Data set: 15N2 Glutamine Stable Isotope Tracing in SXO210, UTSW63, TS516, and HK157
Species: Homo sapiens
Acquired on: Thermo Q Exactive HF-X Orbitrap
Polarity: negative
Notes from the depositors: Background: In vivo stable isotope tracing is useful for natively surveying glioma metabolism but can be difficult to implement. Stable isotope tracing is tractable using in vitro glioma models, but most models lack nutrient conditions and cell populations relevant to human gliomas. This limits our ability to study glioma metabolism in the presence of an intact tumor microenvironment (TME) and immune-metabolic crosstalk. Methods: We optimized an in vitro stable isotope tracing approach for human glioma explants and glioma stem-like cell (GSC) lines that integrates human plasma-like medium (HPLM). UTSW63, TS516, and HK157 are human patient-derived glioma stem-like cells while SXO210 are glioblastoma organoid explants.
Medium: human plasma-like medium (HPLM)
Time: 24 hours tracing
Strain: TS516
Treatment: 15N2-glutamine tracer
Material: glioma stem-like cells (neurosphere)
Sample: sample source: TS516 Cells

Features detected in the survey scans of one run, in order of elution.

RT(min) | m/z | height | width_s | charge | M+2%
7.96 | 328.925 | 5.5e4 | 15 | - | -
7.96 | 292.891 | 4.7e4 | 9 | - | -
7.98 | 204.978 | 8.0e4 | 6 | - | -
7.98 | 412.031 | 7.8e4 | 7 | - | -
7.98 | 238.910 | 6.9e4 | 9 | - | -
7.98 | 316.879 | 6.3e4 | 9 | - | -
7.98 | 254.961 | 4.4e4 | 10 | - | -
7.98 | 272.032 | 4.0e4 | 16 | - | -
7.98 | 302.890 | 3.9e4 | 6 | - | -
7.98 | 222.937 | 3.9e4 | 6 | - | -
7.98 | 268.901 | 3.8e4 | 8 | - | -
7.98 | 278.928 | 3.8e4 | 13 | - | -
8.00 | 114.019 | 4.5e5 | 8 | - | -
8.00 | 116.972 | 3.2e5 | 10 | - | -
8.00 | 153.028 | 2.4e5 | 6 | - | -
8.00 | 285.081 | 2.4e5 | 6 | - | -
8.00 | 216.023 | 1.7e5 | 7 | - | -
8.00 | 213.049 | 1.5e5 | 7 | - | -
8.00 | 181.009 | 1.3e5 | 10 | - | -
8.00 | 251.005 | 5.6e4 | 6 | - | -
8.00 | 246.981 | 5.2e4 | 12 | - | -
8.00 | 174.006 | 4.7e4 | 12 | - | -
8.00 | 235.031 | 4.7e4 | 5 | - | -
8.00 | 160.949 | 4.4e4 | 10 | - | -
8.00 | 142.929 | 4.2e4 | 12 | - | -
8.00 | 174.992 | 3.8e4 | 18 | - | -
8.00 | 196.900 | 3.7e4 | 5 | - | -
8.02 | 154.947 | 5.8e5 | 12 | - | -
8.02 | 168.043 | 4.2e5 | 3 | - | -
8.02 | 232.924 | 3.7e5 | 12 | - | -
8.02 | 286.912 | 2.1e5 | 12 | - | -
8.02 | 173.957 | 2.1e5 | 13 | - | -
8.02 | 232.979 | 1.8e5 | 12 | - | -
8.02 | 174.954 | 1.5e5 | 12 | - | -
8.02 | 311.109 | 1.3e5 | 8 | - | -
8.02 | 336.898 | 1.2e5 | 10 | - | -
8.02 | 243.029 | 1.2e5 | 8 | - | -
8.02 | 305.011 | 1.1e5 | 8 | - | -
8.02 | 95.980 | 9.3e4 | 22 | - | -
8.02 | 116.928 | 8.6e4 | 9 | - | -
8.02 | 220.944 | 8.5e4 | 8 | - | -
8.02 | 262.955 | 7.9e4 | 7 | - | -
8.02 | 169.002 | 6.8e4 | 9 | - | -
8.02 | 114.980 | 6.6e4 | 8 | - | -
8.02 | 233.924 | 6.3e4 | 9 | - | -
8.02 | 204.970 | 6.2e4 | 9 | - | -
8.02 | 132.923 | 5.9e4 | 10 | - | -
8.02 | 220.887 | 5.1e4 | 6 | - | -
8.02 | 236.918 | 4.3e4 | 5 | - | -
8.02 | 302.948 | 4.1e4 | 5 | - | -
8.02 | 287.911 | 4.0e4 | 8 | - | -
8.02 | 132.043 | 3.8e4 | 6 | - | -
8.04 | 231.018 | 3.5e5 | 9 | - | -
8.04 | 340.924 | 8.1e4 | 8 | - | -
8.04 | 116.046 | 6.3e4 | 6 | - | -
8.04 | 156.028 | 5.3e4 | 6 | - | -
8.04 | 155.947 | 5.1e4 | 9 | - | -
8.04 | 94.998 | 4.0e4 | 17 | - | -
8.04 | 119.059 | 3.5e4 | 9 | - | -
8.04 | 197.010 | 3.4e4 | 10 | - | -
8.06 | 104.035 | 4.6e5 | 3 | - | -
8.06 | 235.953 | 1.6e5 | 10 | - | -
8.06 | 242.052 | 1.1e5 | 18 | - | -
8.06 | 74.027 | 7.6e4 | 5 | - | -
8.06 | 264.109 | 6.8e4 | 8 | - | -
8.06 | 154.928 | 4.9e4 | 5 | - | -
8.06 | 156.944 | 4.4e4 | 9 | - | -
8.06 | 212.928 | 4.1e4 | 12 | - | -
8.06 | 180.952 | 3.9e4 | 9 | - | -
8.08 | 128.010 | 2.7e5 | 15 | - | -
8.08 | 74.013 | 1.4e5 | 6 | - | -
8.08 | 182.032 | 1.2e5 | 7 | - | -
8.08 | 168.986 | 1.0e5 | 13 | - | -
8.08 | 386.017 | 8.2e4 | 11 | - | -
8.08 | 204.988 | 7.8e4 | 7 | - | -
8.08 | 406.011 | 6.9e4 | 6 | - | -
8.08 | 168.993 | 6.3e4 | 17 | - | -
8.08 | 158.989 | 5.7e4 | 24 | - | -
8.08 | 118.951 | 4.1e4 | 14 | - | -
8.08 | 169.098 | 3.9e4 | 13 | - | -
8.10 | 154.025 | 5.4e5 | 15 | - | -
8.10 | 203.067 | 5.4e5 | 18 | - | -
8.10 | 218.035 | 3.2e5 | 9 | - | -
8.10 | 178.972 | 1.8e5 | 10 | - | -
8.10 | 404.014 | 1.6e5 | 13 | - | -
8.10 | 367.105 | 1.4e5 | 9 | - | -
8.10 | 152.012 | 1.1e5 | 8 | - | -
8.10 | 220.032 | 1.0e5 | 8 | - | -
8.10 | 466.015 | 9.0e4 | 10 | - | -
8.10 | 278.000 | 8.5e4 | 8 | - | -
8.10 | 168.002 | 7.9e4 | 8 | - | -
8.10 | 384.011 | 7.7e4 | 10 | - | -
8.10 | 158.970 | 7.4e4 | 49 | - | -
8.10 | 419.988 | 7.2e4 | 11 | - | -
8.10 | 187.097 | 5.7e4 | 16 | - | -
8.10 | 257.090 | 5.5e4 | 5 | - | -
8.10 | 124.040 | 5.0e4 | 33 | - | -
8.10 | 246.020 | 4.7e4 | 10 | - | -
8.10 | 223.020 | 3.4e4 | 14 | - | -
8.12 | 122.985 | 5.2e5 | 9 | - | -
8.12 | 244.059 | 4.4e5 | 8 | - | -
8.12 | 428.058 | 3.7e5 | 9 | - | -
8.12 | 368.037 | 2.3e5 | 9 | - | -
8.12 | 424.033 | 1.8e5 | 8 | - | -
8.12 | 305.044 | 1.6e5 | 10 | - | -
8.12 | 284.098 | 1.5e5 | 9 | - | -
8.12 | 306.044 | 1.2e5 | 5 | - | -
8.12 | 444.032 | 1.1e5 | 9 | - | -
8.12 | 275.054 | 9.4e4 | 8 | - | -
8.12 | 95.962 | 8.3e4 | 6 | - | -
8.12 | 331.071 | 8.2e4 | 8 | - | -
8.12 | 242.985 | 8.0e4 | 97 | - | -
8.12 | 489.142 | 7.8e4 | 7 | - | -
8.12 | 406.022 | 7.1e4 | 8 | - | -
8.12 | 527.098 | 6.8e4 | 8 | - | -
8.12 | 159.077 | 5.7e4 | 11 | - | -
8.12 | 228.064 | 4.6e4 | 8 | - | -
8.12 | 161.994 | 4.2e4 | 9 | - | -
8.12 | 127.999 | 4.1e4 | 23 | - | -
8.12 | 241.012 | 4.1e4 | 5 | - | -
8.12 | 101.079 | 3.9e4 | 18 | - | -
8.14 | 210.088 | 3.0e5 | 9 | - | -
8.14 | 529.121 | 2.3e5 | 7 | - | -
8.14 | 664.117 | 2.2e5 | 10 | 1 | -
8.14 | 160.007 | 1.9e5 | 8 | - | -
8.14 | 270.101 | 1.7e5 | 403 | - | -
8.14 | 511.124 | 1.2e5 | 10 | - | -
8.14 | 76.521 | 1.2e5 | 8 | - | -
8.14 | 72.009 | 1.1e5 | 9 | - | -
8.14 | 533.106 | 9.0e4 | 6 | - | -
8.14 | 713.077 | 8.0e4 | 9 | - | -
8.14 | 450.040 | 6.4e4 | 13 | - | -
8.14 | 715.101 | 6.3e4 | 7 | - | -
8.14 | 86.515 | 5.6e4 | 9 | - | -
8.14 | 185.056 | 5.2e4 | 5 | - | -
8.14 | 239.077 | 5.2e4 | 22 | - | -
8.14 | 309.069 | 5.2e4 | 9 | - | -
8.14 | 86.516 | 5.0e4 | 5 | - | -
8.16 | 288.066 | 5.2e5 | 8 | - | -
8.16 | 254.078 | 4.4e5 | 10 | 1 | -
8.16 | 347.053 | 3.1e5 | 10 | - | -
8.16 | 653.140 | 3.1e5 | 8 | - | -
8.16 | 228.099 | 2.5e5 | 9 | - | -
8.16 | 76.520 | 2.0e5 | 9 | - | -
8.16 | 224.854 | 1.4e5 | 13 | - | -
8.16 | 134.047 | 1.4e5 | 14 | - | -
8.16 | 231.098 | 9.8e4 | 6 | - | -
8.16 | 177.034 | 9.6e4 | 8 | - | -
8.16 | 197.056 | 8.5e4 | 7 | - | -
8.16 | 241.217 | 5.2e4 | 48 | - | -
8.16 | 348.038 | 4.6e4 | 35 | - | -
8.16 | 87.047 | 4.4e4 | 11 | - | -
8.17 | 245.078 | 4.0e5 | 8 | - | -
8.17 | 143.046 | 2.1e5 | 9 | - | -
8.17 | 350.040 | 1.7e5 | 13 | - | -
8.17 | 104.015 | 1.0e5 | 7 | - | -
8.17 | 410.050 | 9.9e4 | 9 | - | -
8.17 | 549.080 | 8.8e4 | 6 | - | -
8.17 | 179.046 | 8.4e4 | 8 | - | -
8.17 | 186.038 | 7.3e4 | 7 | - | -
8.17 | 153.067 | 7.1e4 | 9 | - | -
8.17 | 149.994 | 6.9e4 | 17 | - | -
8.17 | 110.025 | 6.7e4 | 5 | - | -
8.17 | 214.009 | 6.0e4 | 30 | - | -
8.17 | 119.031 | 4.6e4 | 40 | - | -
8.19 | 306.178 | 5.3e5 | 8 | - | -
8.19 | 366.014 | 2.2e5 | 10 | - | -
8.19 | 675.121 | 2.0e5 | 9 | - | -
8.19 | 693.119 | 1.4e5 | 9 | - | -
8.19 | 635.142 | 1.3e5 | 8 | - | -
8.19 | 306.109 | 1.2e5 | 7 | - | -
8.19 | 691.095 | 1.2e5 | 8 | - | -
8.19 | 346.178 | 1.1e5 | 8 | - | -
8.19 | 673.098 | 9.0e4 | 9 | - | -
8.19 | 260.088 | 8.6e4 | 8 | - | -
8.19 | 695.080 | 7.0e4 | 6 | - | -
8.19 | 261.036 | 7.0e4 | 29 | - | -
8.19 | 104.055 | 6.3e4 | 8 | - | -
8.19 | 195.042 | 6.2e4 | 29 | - | -
8.19 | 379.136 | 5.6e4 | 11 | - | -
8.21 | 351.093 | 9.6e4 | 5 | - | -
8.21 | 697.103 | 8.3e4 | 8 | - | -
8.21 | 657.124 | 8.2e4 | 9 | - | -
8.21 | 96.977 | 7.7e4 | 14 | - | -
8.21 | 450.029 | 6.2e4 | 10 | - | -
8.21 | 119.011 | 5.6e4 | 31 | - | -
8.21 | 304.060 | 5.3e4 | 10 | - | -
8.23 | 181.015 | 2.2e5 | 74 | - | -
8.23 | 159.066 | 1.3e5 | 9 | - | -
8.23 | 531.064 | 1.2e5 | 8 | - | -
8.23 | 553.046 | 1.0e5 | 7 | - | -
8.23 | 384.831 | 6.6e4 | 14 | - | -
8.23 | 300.891 | 6.6e4 | 21 | - | -
8.23 | 142.004 | 5.3e4 | 18 | - | -
8.23 | 115.015 | 5.0e4 | 34 | - | -
8.23 | 129.031 | 4.2e4 | 17 | - | -
8.25 | 515.090 | 2.6e5 | 7 | - | -
8.25 | 513.067 | 2.2e5 | 8 | - | -
8.25 | 115.040 | 1.8e5 | 394 | - | -
8.25 | 320.011 | 1.2e5 | 11 | - | -
